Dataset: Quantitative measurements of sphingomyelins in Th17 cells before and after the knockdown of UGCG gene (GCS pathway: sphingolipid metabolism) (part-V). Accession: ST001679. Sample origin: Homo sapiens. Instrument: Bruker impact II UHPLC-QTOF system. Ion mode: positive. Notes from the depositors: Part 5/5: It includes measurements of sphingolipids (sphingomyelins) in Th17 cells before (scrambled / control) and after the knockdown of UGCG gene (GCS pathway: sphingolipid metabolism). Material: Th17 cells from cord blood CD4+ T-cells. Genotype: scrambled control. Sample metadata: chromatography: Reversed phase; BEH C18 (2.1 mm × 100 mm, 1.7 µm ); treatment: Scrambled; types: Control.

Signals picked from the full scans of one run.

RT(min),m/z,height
7.10,591.401,8.9e2
7.11,791.558,1.3e3
7.11,797.621,9.8e2
7.11,816.294,8.9e2
7.11,669.517,8.4e2
7.11,721.551,8.1e2
7.11,582.424,1.3e3
7.11,275.255,9.8e2
7.11,605.507,8.4e2
7.11,317.302,8.1e2
7.11,447.342,8.0e2
7.12,623.452,4.9e3
7.12,851.634,2.2e3
7.12,787.579,1.9e3
7.12,875.600,1.8e3
7.12,520.504,1.3e3
7.12,903.645,1.1e3
7.12,703.499,7.7e2
7.12,228.266,7.6e2
7.13,637.490,2.6e3
7.13,740.634,1.4e3
7.13,529.457,1.2e3
7.13,599.535,1.1e3
7.13,532.380,8.1e2
7.14,398.337,1.1e3
7.14,616.560,9.6e2
7.14,409.377,8.5e2
7.15,792.666,3.9e3
7.15,774.595,2.7e3
7.15,832.658,1.7e3
7.15,811.678,1.7e3
7.15,848.630,8.8e2
7.15,664.619,8.3e2
7.15,681.490,8.0e2
7.15,742.614,7.9e2
7.16,761.567,3.1e3
7.16,775.661,1.9e3
7.16,664.580,8.0e2
7.16,243.284,7.8e2
7.17,576.567,1.4e3
